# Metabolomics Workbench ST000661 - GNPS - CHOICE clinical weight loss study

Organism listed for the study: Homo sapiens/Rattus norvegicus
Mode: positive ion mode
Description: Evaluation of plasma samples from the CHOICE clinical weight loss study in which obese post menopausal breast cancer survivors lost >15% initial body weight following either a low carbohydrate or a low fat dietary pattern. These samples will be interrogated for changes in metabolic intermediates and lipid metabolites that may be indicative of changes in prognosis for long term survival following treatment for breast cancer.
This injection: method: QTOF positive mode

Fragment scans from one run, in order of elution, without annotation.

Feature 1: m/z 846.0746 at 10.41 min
221.050 / 133, 547.465 / 117, 547.476 / 156, 547.504 / 156, 548.471 / 1000, 548.490 / 274, 574.503 / 40, 599.499 / 286, 599.533 / 123, 600.511 / 722, 602.514 / 41, 785.673 / 327, 828.667 / 192, 828.717 / 810

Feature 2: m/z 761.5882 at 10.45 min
119.088 / 39, 135.119 / 28, 149.136 / 43, 161.134 / 44, 179.003 / 48, 184.072 / 263, 369.348 / 439, 369.378 / 46, 393.165 / 70, 393.181 / 282, 701.555 / 94, 701.571 / 31, 761.587 / 1000

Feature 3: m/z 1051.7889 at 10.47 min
195.035 / 937, 265.254 / 158, 339.288 / 91, 603.533 / 946, 627.545 / 104, 629.550 / 372, 649.525 / 264, 651.524 / 80, 651.544 / 292, 677.549 / 60, 905.751 / 70, 905.781 / 111, 906.775 / 83, 933.798 / 85, 984.798 / 87, 1000.814 / 102, 1016.861 / 59, 1051.789 / 1000

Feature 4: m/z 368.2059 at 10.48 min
119.087 / 296, 135.116 / 316, 149.130 / 110, 161.136 / 689, 173.132 / 119, 217.206 / 1000, 243.206 / 282, 258.236 / 291

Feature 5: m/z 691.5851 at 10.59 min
147.117 / 36, 161.133 / 38, 369.353 / 783, 370.357 / 1000

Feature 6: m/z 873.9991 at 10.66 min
263.239 / 34, 573.497 / 88, 574.493 / 176, 574.689 / 32, 575.504 / 527, 576.509 / 1000, 577.520 / 37, 578.528 / 51, 599.506 / 312, 600.509 / 648, 601.523 / 73, 602.524 / 186, 838.747 / 44, 856.750 / 366

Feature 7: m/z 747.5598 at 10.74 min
123.116 / 26, 135.116 / 63, 147.114 / 37, 161.133 / 25, 173.130 / 62, 207.210 / 34, 243.212 / 73, 259.248 / 132, 273.257 / 52, 287.274 / 26, 319.196 / 703, 337.205 / 86, 351.227 / 185, 369.352 / 679, 373.110 / 30, 379.212 / 150, 747.557 / 1000

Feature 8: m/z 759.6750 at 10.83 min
59.062 / 249, 59.072 / 36, 124.999 / 156, 184.075 / 1000, 185.075 / 111, 741.571 / 127, 759.684 / 481

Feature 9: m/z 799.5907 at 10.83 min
343.197 / 504, 371.227 / 16, 397.385 / 132, 403.216 / 37, 411.046 / 67, 519.438 / 15, 605.082 / 33, 723.612 / 18, 799.597 / 1000

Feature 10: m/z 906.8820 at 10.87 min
576.508 / 84, 577.520 / 100, 578.526 / 36, 603.537 / 256, 604.540 / 664, 605.545 / 1000, 606.555 / 432, 607.559 / 700, 608.568 / 255, 609.573 / 256, 619.527 / 47, 632.571 / 85, 633.578 / 134, 650.622 / 45, 668.639 / 88, 889.822 / 59, 904.753 / 38

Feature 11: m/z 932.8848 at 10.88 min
601.519 / 145, 602.523 / 317, 603.529 / 726, 604.538 / 425, 605.545 / 459, 630.552 / 452, 631.560 / 672, 632.569 / 624, 633.577 / 1000, 634.585 / 555, 635.590 / 745, 640.601 / 157, 659.594 / 123, 668.639 / 137, 872.781 / 474, 874.779 / 132, 909.794 / 183, 915.831 / 235

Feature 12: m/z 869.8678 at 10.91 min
579.536 / 114, 580.539 / 543, 581.543 / 1000, 582.546 / 808

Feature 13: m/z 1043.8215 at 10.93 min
116.969 / 69, 195.036 / 853, 661.607 / 43, 948.649 / 40, 978.687 / 37, 1008.734 / 48, 1043.818 / 1000

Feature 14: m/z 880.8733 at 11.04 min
551.505 / 85, 579.536 / 1000, 593.551 / 40, 607.567 / 580

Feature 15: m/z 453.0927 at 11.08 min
217.018 / 233, 259.065 / 1000, 453.092 / 266

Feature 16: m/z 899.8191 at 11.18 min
578.522 / 34, 599.507 / 280, 600.509 / 620, 601.519 / 517, 602.524 / 1000, 604.542 / 39, 864.755 / 39, 882.764 / 522

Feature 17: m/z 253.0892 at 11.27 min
59.064 / 462, 116.968 / 813, 134.979 / 59, 195.036 / 1000, 253.090 / 77

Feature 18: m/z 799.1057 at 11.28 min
217.018 / 509, 411.048 / 1000, 587.056 / 73, 605.076 / 313, 799.106 / 121

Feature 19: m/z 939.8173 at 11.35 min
59.063 / 36, 577.525 / 6, 745.558 / 5, 825.692 / 17, 851.639 / 8, 854.735 / 92, 879.662 / 10, 879.751 / 41, 881.760 / 102, 939.821 / 1000

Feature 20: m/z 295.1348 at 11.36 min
116.968 / 612, 134.979 / 78, 152.989 / 40, 195.036 / 876, 237.084 / 1000

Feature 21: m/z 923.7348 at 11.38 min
339.289 / 23, 552.507 / 29, 577.520 / 20, 578.522 / 19, 601.514 / 60, 601.557 / 21, 602.529 / 104, 622.594 / 23, 624.506 / 29, 625.531 / 20, 626.522 / 45, 649.607 / 23, 650.617 / 53, 664.629 / 30, 877.728 / 66, 906.764 / 55, 920.895 / 34, 923.745 / 1000

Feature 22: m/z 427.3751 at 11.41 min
59.066 / 66, 97.068 / 64, 139.113 / 64, 165.090 / 292, 185.118 / 1000, 195.032 / 106, 203.130 / 277, 217.020 / 558, 232.992 / 223, 233.015 / 198, 233.074 / 264, 233.103 / 165, 262.981 / 105, 263.003 / 70, 297.240 / 112, 315.252 / 96, 409.089 / 175, 427.378 / 704

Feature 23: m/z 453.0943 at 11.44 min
217.018 / 336, 259.065 / 1000, 453.095 / 281

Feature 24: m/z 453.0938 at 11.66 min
217.018 / 306, 259.065 / 1000, 453.097 / 252

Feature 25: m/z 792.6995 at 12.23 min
263.237 / 17, 491.412 / 21, 492.409 / 11, 493.390 / 16, 493.427 / 98, 495.443 / 229, 519.443 / 234, 521.459 / 42, 547.476 / 112, 549.481 / 10, 575.505 / 232, 577.527 / 14, 602.526 / 10, 603.537 / 79, 732.590 / 23, 775.652 / 9, 790.149 / 14, 792.711 / 1000

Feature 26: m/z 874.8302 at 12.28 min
575.505 / 966, 576.507 / 68, 577.520 / 873, 600.508 / 35, 601.520 / 1000, 603.534 / 87, 857.759 / 166, 872.012 / 35

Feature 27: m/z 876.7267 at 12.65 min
575.504 / 131, 576.509 / 92, 577.520 / 1000, 578.524 / 79, 579.532 / 161, 602.524 / 84, 603.536 / 694, 859.773 / 48, 876.718 / 191

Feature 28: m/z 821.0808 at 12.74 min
217.016 / 62, 239.000 / 415, 393.037 / 583, 433.028 / 658, 450.978 / 88, 519.444 / 61, 521.456 / 459, 523.472 / 804, 547.472 / 1000, 549.487 / 239, 575.504 / 986, 577.521 / 76, 603.534 / 255, 609.048 / 682, 626.999 / 768, 627.054 / 424, 803.071 / 623, 821.083 / 241

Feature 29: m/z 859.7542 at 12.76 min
195.036 / 21, 561.491 / 48, 562.491 / 67, 577.517 / 23, 577.541 / 15, 588.516 / 39, 599.506 / 61, 600.503 / 42, 601.519 / 15, 602.526 / 21, 603.534 / 55, 665.018 / 24, 794.580 / 17, 799.463 / 32, 800.522 / 14, 824.609 / 23, 842.738 / 26, 859.763 / 1000

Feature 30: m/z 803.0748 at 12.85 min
217.019 / 36, 377.062 / 79, 393.038 / 1000, 609.047 / 405, 803.073 / 704

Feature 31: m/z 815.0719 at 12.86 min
324.908 / 39, 427.013 / 572, 445.025 / 42, 603.032 / 1000, 621.042 / 980, 797.062 / 692, 815.070 / 532

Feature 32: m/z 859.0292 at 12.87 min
448.993 / 132, 665.007 / 1000, 859.032 / 503

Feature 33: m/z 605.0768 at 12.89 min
217.018 / 1000, 411.048 / 952, 587.054 / 63, 605.074 / 127

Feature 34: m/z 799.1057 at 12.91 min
217.018 / 512, 411.047 / 1000, 587.055 / 307, 605.076 / 357, 781.084 / 156, 799.105 / 168

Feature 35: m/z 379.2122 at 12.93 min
101.060 / 74, 113.135 / 58, 116.969 / 193, 121.028 / 51, 149.023 / 1000, 195.036 / 477, 214.953 / 131, 217.014 / 183, 236.141 / 48, 257.001 / 124, 261.149 / 63, 275.008 / 39, 284.004 / 52, 290.985 / 53, 296.998 / 54, 318.976 / 125, 319.013 / 97, 319.074 / 42

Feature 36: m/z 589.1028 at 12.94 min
201.044 / 388, 395.074 / 1000, 589.104 / 106

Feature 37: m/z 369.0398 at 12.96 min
108.928 / 51, 116.968 / 288, 132.962 / 70, 156.996 / 243, 159.034 / 46, 184.857 / 33, 193.021 / 426, 195.037 / 375, 290.962 / 62, 308.960 / 85, 326.997 / 387, 351.030 / 83, 369.040 / 1000

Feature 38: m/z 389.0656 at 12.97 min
116.969 / 314, 134.979 / 57, 195.037 / 1000, 371.055 / 161, 389.066 / 54

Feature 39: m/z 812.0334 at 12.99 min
441.987 / 99, 515.902 / 31, 616.174 / 100, 617.181 / 77, 618.007 / 1000, 618.182 / 103, 812.039 / 269

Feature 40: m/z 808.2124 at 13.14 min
555.172 / 41, 614.184 / 944, 616.173 / 145, 747.932 / 29, 808.210 / 1000

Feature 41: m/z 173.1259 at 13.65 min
89.036 / 330, 109.065 / 104, 112.922 / 186, 113.953 / 799, 131.081 / 1000, 141.958 / 357, 154.935 / 249, 154.979 / 559, 173.128 / 526

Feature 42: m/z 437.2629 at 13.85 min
59.064 / 854, 116.968 / 117, 149.023 / 99, 195.036 / 606, 232.986 / 41, 256.965 / 1000, 272.905 / 291, 316.991 / 290, 374.972 / 53, 377.022 / 158, 437.264 / 879
